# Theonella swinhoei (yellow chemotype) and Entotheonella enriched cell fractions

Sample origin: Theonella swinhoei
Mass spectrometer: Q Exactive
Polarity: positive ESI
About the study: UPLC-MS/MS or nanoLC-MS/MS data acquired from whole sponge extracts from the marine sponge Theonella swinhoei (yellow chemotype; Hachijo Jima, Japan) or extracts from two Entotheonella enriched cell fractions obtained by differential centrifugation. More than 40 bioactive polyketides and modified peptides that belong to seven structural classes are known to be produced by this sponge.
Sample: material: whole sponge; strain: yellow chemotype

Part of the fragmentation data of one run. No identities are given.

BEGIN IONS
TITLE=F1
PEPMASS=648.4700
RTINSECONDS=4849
149.023 18
157.122 46
159.138 14
175.133 100
176.136 11
227.200 11
233.174 41
265.961 10
389.251 11
409.266 8
438.287 9
441.288 11
447.292 13
467.307 10
496.329 11
505.333 12
563.377 16
621.421 19
END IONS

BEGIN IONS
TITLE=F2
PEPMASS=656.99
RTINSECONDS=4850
149.023 11
157.122 48
159.138 13
173.117 4
175.133 100
176.136 10
215.163 3
227.201 17
233.174 42
234.177 4
291.215 10
367.268 4
389.249 14
413.263 5
447.297 15
505.334 15
563.375 12
621.417 13
END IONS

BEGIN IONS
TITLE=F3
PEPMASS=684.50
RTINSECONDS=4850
149.023 41
157.122 37
175.133 100
233.175 39
259.242 14
359.029 20
389.251 33
446.385 26
447.292 36
467.308 21
496.329 17
505.335 42
563.377 36
564.380 13
621.418 40
622.418 14
679.460 45
680.461 17
END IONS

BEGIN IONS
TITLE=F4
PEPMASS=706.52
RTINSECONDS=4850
227.201 91
233.174 100
291.215 20
389.251 32
409.267 35
438.288 32
438.790 25
447.293 43
467.308 31
496.328 23
505.334 39
525.351 33
554.370 27
563.377 34
583.390 21
621.419 44
641.432 20
679.461 52
END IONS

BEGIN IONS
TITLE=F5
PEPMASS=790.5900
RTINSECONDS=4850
175.133 100
176.136 9
184.073 12
227.201 11
233.174 48
291.216 10
447.293 8
505.333 9
563.376 10
621.419 9
679.458 10
737.498 14
757.523 9
758.021 7
787.537 8
788.043 54
788.544 27
789.042 8
END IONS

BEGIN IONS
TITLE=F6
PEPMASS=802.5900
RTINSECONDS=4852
175.133 11
189.016 4
233.175 5
301.141 27
302.144 4
413.266 100
414.269 20
447.292 5
505.333 3
563.375 3
621.419 3
679.460 4
737.500 5
795.544 5
END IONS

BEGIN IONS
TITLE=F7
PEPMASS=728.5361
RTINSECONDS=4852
157.122 37
159.138 11
175.133 100
233.174 48
291.216 12
331.209 13
389.250 33
447.292 36
448.295 14
505.334 37
506.338 16
563.377 33
564.381 17
621.418 36
622.421 18
679.459 27
680.461 14
726.163 12
END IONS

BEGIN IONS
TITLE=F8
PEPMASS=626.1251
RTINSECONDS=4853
149.023 87
157.122 42
167.034 14
175.133 76
227.201 100
233.175 32
389.250 17
407.816 14
420.807 14
425.828 18
447.291 27
481.817 29
482.820 8
483.816 15
505.335 25
563.376 21
564.380 8
621.420 23
END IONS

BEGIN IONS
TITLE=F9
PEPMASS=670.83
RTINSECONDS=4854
149.023 33
157.122 33
159.138 10
175.133 100
176.136 9
227.200 78
233.175 45
291.216 9
389.250 24
447.293 31
448.294 11
505.333 23
506.336 11
563.378 21
564.382 13
621.420 20
622.419 11
668.454 9
END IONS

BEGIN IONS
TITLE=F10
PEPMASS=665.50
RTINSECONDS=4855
157.122 23
175.133 46
233.174 19
359.028 11
383.140 10
389.250 27
409.268 9
439.203 45
440.205 18
447.292 31
495.266 100
496.268 44
497.275 10
505.333 31
551.328 18
563.376 26
621.417 26
663.457 30
END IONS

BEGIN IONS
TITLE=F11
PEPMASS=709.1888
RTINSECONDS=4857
149.023 12
157.122 41
159.138 10
175.133 100
176.136 12
227.200 41
228.204 8
233.174 48
234.178 7
291.216 12
472.399 7
505.334 6
563.378 8
621.417 7
679.460 9
706.815 8
707.152 10
707.488 24
END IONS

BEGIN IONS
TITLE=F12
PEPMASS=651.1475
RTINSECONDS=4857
149.023 16
157.122 41
158.126 5
159.138 10
175.133 100
176.136 11
177.112 5
227.200 7
233.174 43
234.177 5
263.082 6
264.269 6
291.216 11
309.228 5
367.269 6
447.292 7
563.375 8
621.416 6
END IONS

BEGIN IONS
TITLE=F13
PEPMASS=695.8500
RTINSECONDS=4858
149.023 19
157.122 48
175.133 100
233.175 51
291.216 14
313.198 16
331.208 22
389.251 59
447.292 76
448.297 17
505.334 70
506.338 18
563.376 64
564.379 20
621.418 59
622.419 16
679.459 47
680.460 15
END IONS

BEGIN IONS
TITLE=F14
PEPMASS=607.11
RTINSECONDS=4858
133.086 71
149.023 10
157.122 53
159.138 9
175.133 100
176.136 9
177.112 14
217.104 9
233.175 40
265.962 8
291.216 8
367.268 8
389.250 14
447.292 21
505.334 17
563.377 16
564.378 8
605.386 13
END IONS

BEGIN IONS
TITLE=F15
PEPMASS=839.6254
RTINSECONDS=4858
117.091 100
157.122 28
175.133 56
233.175 18
389.250 22
438.287 13
447.292 32
496.328 17
496.833 14
505.334 29
554.371 14
563.376 34
621.418 33
679.459 37
737.500 38
738.503 12
795.545 46
796.545 14
END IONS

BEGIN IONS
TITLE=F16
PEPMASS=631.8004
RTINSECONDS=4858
157.122 40
175.133 100
227.200 26
228.203 25
233.174 44
377.805 27
389.250 33
413.266 66
414.270 24
422.803 83
423.805 24
447.293 32
485.813 21
505.336 32
563.375 27
621.417 23
629.421 28
629.760 18
END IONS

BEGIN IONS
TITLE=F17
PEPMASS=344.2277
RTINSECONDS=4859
87.045 4
89.060 100
90.063 5
98.985 32
133.086 39
174.992 4
177.112 4
END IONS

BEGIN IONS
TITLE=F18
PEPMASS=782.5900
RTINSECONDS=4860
175.133 91
233.175 47
313.198 17
331.209 21
389.250 56
393.297 100
394.301 21
413.266 46
447.292 73
505.334 73
506.338 18
563.376 70
621.418 73
622.421 20
679.460 72
680.462 21
737.501 73
738.504 26
END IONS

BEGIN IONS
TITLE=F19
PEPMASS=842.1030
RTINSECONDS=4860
117.091 100
149.023 22
157.122 31
175.133 52
331.208 19
389.250 53
447.293 66
505.334 65
563.376 68
564.379 20
621.418 69
622.424 24
679.460 77
680.461 30
737.500 81
738.505 32
795.544 58
796.546 31
END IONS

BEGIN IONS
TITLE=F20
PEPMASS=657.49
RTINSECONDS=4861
149.023 8
157.122 44
159.138 12
175.133 100
176.136 10
215.164 6
227.200 13
233.174 46
251.184 6
291.216 9
309.226 8
367.268 8
389.250 14
413.266 6
447.292 19
505.336 20
563.376 19
621.418 19
END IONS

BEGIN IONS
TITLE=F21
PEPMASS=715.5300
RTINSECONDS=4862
149.023 14
157.122 39
159.138 11
175.133 100
176.137 9
227.200 43
233.175 43
291.218 10
309.226 6
367.269 7
389.251 10
447.292 12
505.333 19
563.377 16
621.415 18
622.420 7
679.458 15
713.512 8
END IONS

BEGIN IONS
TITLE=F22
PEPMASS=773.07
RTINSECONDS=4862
173.117 8
175.133 100
176.137 11
184.073 14
233.174 45
291.216 11
301.140 10
383.203 31
389.250 9
413.266 34
414.269 10
447.291 10
505.333 15
563.377 11
621.418 13
679.459 14
737.498 17
771.485 27
END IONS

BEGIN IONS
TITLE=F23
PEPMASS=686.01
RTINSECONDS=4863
149.023 78
157.122 42
175.133 100
233.174 43
359.027 28
389.249 36
438.287 18
446.383 16
447.292 30
467.306 21
505.334 41
563.378 32
621.416 37
622.425 15
679.457 42
680.460 14
683.440 24
684.442 22
END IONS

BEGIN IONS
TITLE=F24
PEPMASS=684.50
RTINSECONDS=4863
149.023 38
157.122 45
175.133 100
233.174 42
291.216 13
359.027 17
389.250 24
409.267 10
446.383 16
447.294 27
448.296 10
505.334 26
506.336 10
563.375 30
621.418 31
622.423 12
679.459 36
680.460 13
END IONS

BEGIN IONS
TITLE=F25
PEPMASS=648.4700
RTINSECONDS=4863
227.200 26
233.174 100
234.178 14
251.185 14
265.961 14
278.284 18
291.216 20
309.227 17
362.144 12
367.267 15
389.252 18
409.266 13
441.290 17
447.295 25
505.337 24
525.349 13
563.377 25
621.418 32
END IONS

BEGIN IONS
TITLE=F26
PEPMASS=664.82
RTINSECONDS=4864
157.122 17
175.133 39
227.200 7
233.174 16
359.029 5
383.140 9
389.251 9
439.203 39
440.206 14
447.293 13
495.265 100
496.269 42
497.272 8
505.335 12
551.327 17
552.330 8
563.376 11
621.417 13
END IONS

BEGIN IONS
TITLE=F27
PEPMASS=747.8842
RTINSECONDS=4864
157.122 38
159.138 10
175.133 100
176.136 11
184.073 78
233.174 51
291.216 12
389.250 17
413.266 10
447.292 19
505.334 18
563.376 22
621.419 21
679.459 24
680.465 11
737.502 23
745.521 13
745.848 11
END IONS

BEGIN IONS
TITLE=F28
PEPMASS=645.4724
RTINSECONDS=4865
149.023 10
157.122 47
175.133 100
233.174 35
291.216 10
313.196 9
331.207 10
389.250 44
409.267 10
438.287 18
447.293 60
448.295 10
505.336 52
506.336 10
563.377 51
564.379 19
621.419 59
622.417 22
END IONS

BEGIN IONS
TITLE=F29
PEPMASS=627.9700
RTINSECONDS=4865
149.023 77
157.122 31
175.133 61
227.200 100
228.204 13
233.174 27
377.804 18
389.248 10
420.810 11
422.803 60
425.826 11
447.292 18
467.797 17
481.821 17
485.813 18
505.335 15
563.376 11
621.424 14
END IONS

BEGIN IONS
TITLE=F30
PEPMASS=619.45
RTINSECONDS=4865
133.086 11
149.023 12
157.122 47
175.133 100
176.136 14
227.200 12
229.141 13
230.247 12
233.174 41
389.251 17
447.291 19
477.821 17
493.839 13
495.833 24
505.333 19
563.375 21
617.459 18
619.443 80
END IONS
